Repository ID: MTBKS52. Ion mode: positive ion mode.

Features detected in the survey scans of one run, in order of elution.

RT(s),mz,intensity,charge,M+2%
859,815.390,9.4e0,-,-
859,101.011,1.2e1,-,-
859,114.015,1.0e1,-,-
859,112.969,8.1e0,-,-
860,672.426,3.6e1,-,-
860,382.237,1.7e1,-,-
860,144.983,1.4e1,-,-
860,315.183,1.4e1,-,-
860,263.235,1.3e1,-,-
860,702.509,8.8e0,-,-
860,581.403,3.3e1,-,-
860,443.334,2.3e1,-,-
861,115.966,2.9e1,-,-
861,575.398,1.1e1,-,-
862,839.527,1.7e1,-,-
862,117.965,1.5e1,-,-
862,588.550,8.1e0,-,-
862,648.634,8.1e0,-,-
862,526.426,1.8e1,-,-
862,494.474,1.1e1,-,-
864,186.981,3.3e1,-,-
864,138.982,1.3e1,-,-
864,124.963,7.1e0,-,-
864,575.413,7.1e0,-,-
864,466.412,1.8e1,-,-
864,552.537,7.1e0,-,-
865,101.074,1.6e1,-,-
865,895.415,1.4e1,-,-
865,145.954,2.8e1,-,-
865,338.347,1.4e1,-,-
866,223.988,2.6e1,-,-
866,241.880,2.2e1,-,-
866,101.012,1.5e1,-,-
866,578.551,1.1e1,-,-
866,153.957,7.1e0,-,-
866,142.990,2.0e1,-,-
866,311.256,1.6e1,-,-
867,100.013,2.8e1,-,-
867,245.878,2.6e1,-,-
867,183.959,6.1e0,-,-
867,149.019,7.1e0,-,-
867,487.354,6.1e0,-,-
868,186.984,3.8e1,-,-
868,355.279,7.1e0,-,-
868,592.582,1.3e1,-,-
868,634.608,8.1e0,-,-
868,494.815,8.1e0,-,-
869,109.518,1.0e1,-,-
869,102.509,8.1e0,-,-
869,290.607,6.1e0,-,-
869,101.506,1.0e1,-,-
870,137.961,1.3e1,-,-
870,117.962,9.1e0,-,-
870,518.468,8.1e0,-,-
871,147.958,6.1e0,-,-
871,492.461,1.4e1,-,-
871,478.440,1.2e1,-,-
871,550.522,1.2e1,-,-
871,326.158,6.1e0,-,-
872,284.912,2.5e1,-,-
872,178.987,1.5e1,-,-
872,466.272,2.0e1,-,-
873,580.583,1.0e1,-,-
873,146.964,6.4e0,-,-
873,895.416,1.2e1,-,-
873,109.523,6.1e0,-,-
874,100.011,2.3e1,-,-
874,564.559,1.5e1,-,-
874,101.508,1.3e1,-,-
874,608.598,9.3e0,-,-
875,524.510,1.0e1,-,-
875,158.962,1.8e1,-,-
875,182.195,1.3e1,-,-
875,540.187,1.1e1,-,-
875,616.578,9.7e0,-,-
876,114.013,9.1e0,-,-
876,178.994,7.1e0,-,-
877,140.994,4.6e1,-,-
877,158.966,1.9e1,-,-
877,594.603,1.3e1,-,-
877,566.552,1.3e1,-,-
878,466.264,4.1e1,-,-
878,271.098,1.4e1,-,-
878,620.606,1.2e1,-,-
878,483.283,1.1e1,-,-
878,146.980,7.1e0,-,-
878,160.980,6.1e0,-,-
878,186.977,3.3e1,-,-
878,144.986,1.8e1,-,-
878,540.546,1.5e1,-,-
878,576.534,1.4e1,-,-
879,608.631,1.2e1,-,-
879,507.255,1.1e1,-,-
879,526.529,1.0e1,-,-
879,577.534,9.1e0,-,-
879,660.624,7.1e0,-,-
879,311.258,3.4e1,-,-
879,448.255,2.9e1,1,-
879,715.189,7.1e0,-,-
880,270.099,2.8e1,-,-
880,115.964,2.8e1,-,-
880,504.459,1.2e1,-,-
880,156.997,1.1e1,-,-
880,644.608,1.0e1,-,-
880,524.513,1.0e1,-,-
880,163.989,6.1e0,-,-
880,664.668,6.1e0,-,-
881,567.571,1.3e1,-,-
881,856.534,9.1e0,-,-
881,352.323,8.1e0,-,-
882,539.187,4.4e1,-,-
882,638.299,3.5e1,-,-
882,550.530,1.7e1,-,-
882,682.373,7.1e0,-,-
882,115.969,2.8e1,-,-
882,895.428,1.6e1,-,-
882,401.280,1.0e1,-,-
882,114.019,8.1e0,-,-
883,165.989,2.0e1,-,-
883,494.462,1.8e1,-,-
883,338.338,1.7e1,-,-
883,580.569,1.7e1,-,-
883,839.503,2.2e1,-,-
883,590.569,1.7e1,-,-
883,726.471,1.6e1,-,-
884,634.615,1.8e1,-,-
884,385.274,9.1e0,-,-
884,505.252,3.5e1,1,-
884,158.957,1.2e1,-,-
884,840.516,1.2e1,-,-
884,291.887,1.0e1,-,-
885,186.982,4.2e1,-,-
885,636.633,1.4e1,-,-
885,504.454,1.1e1,-,-
885,553.539,7.1e0,-,-
885,578.558,1.9e1,-,-
885,468.465,1.8e1,-,-
885,510.494,1.7e1,-,-
885,928.229,7.8e0,-,-
886,223.991,2.7e1,-,-
886,620.611,1.9e1,-,-
886,101.011,1.2e1,-,-
886,114.012,1.1e1,-,-
886,554.551,2.2e1,-,-
886,508.483,2.0e1,-,-
886,602.556,1.3e1,-,-
886,506.252,1.1e1,-,-
886,630.594,1.1e1,-,-
886,635.626,1.0e1,-,-
886,101.967,7.1e0,-,-
887,270.098,3.1e1,-,-
887,839.489,1.7e1,-,-
887,101.509,1.5e1,-,-
887,592.572,1.3e1,-,-
887,284.911,3.1e1,-,-
887,622.639,1.2e1,-,-
887,619.591,9.7e0,-,-
887,146.974,9.1e0,-,-
888,507.263,2.2e1,-,-
888,160.984,7.1e0,-,-
888,541.203,3.3e1,-,-
888,624.624,1.7e1,-,-
889,466.431,1.2e1,-,-
889,580.572,1.7e1,-,-
889,606.576,1.4e1,-,-
889,700.664,6.1e0,-,-
890,550.531,2.0e1,-,-
890,532.474,1.4e1,-,-
890,117.963,1.3e1,-,-
890,100.958,1.1e1,-,-
890,677.661,7.1e0,-,-
890,336.313,7.1e0,-,-
890,270.092,1.7e1,-,-
890,650.646,1.2e1,-,-
890,537.194,1.0e1,-,-
891,467.279,1.9e1,-,-
891,927.231,1.1e1,-,-
892,141.959,3.0e1,-,-
892,548.511,1.8e1,-,-
892,552.549,1.6e1,-,-
892,101.007,1.2e1,-,-
892,620.622,1.5e1,-,-
892,117.955,1.1e1,-,-
892,611.651,8.1e0,-,-
893,618.580,1.7e1,-,-
893,568.576,1.5e1,-,-
893,532.495,1.2e1,-,-
893,526.436,7.1e0,-,-
893,413.268,7.1e0,-,-
893,536.507,2.7e1,-,-
893,522.492,2.3e1,-,-
893,639.652,8.1e0,-,-
893,109.518,7.4e0,-,-
894,283.280,2.0e1,-,-
894,588.546,1.7e1,1,-
894,112.088,8.6e0,-,-
894,424.347,8.1e0,-,-
894,102.124,7.7e0,-,-
894,201.975,7.1e0,-,-
894,508.484,2.3e1,-,-
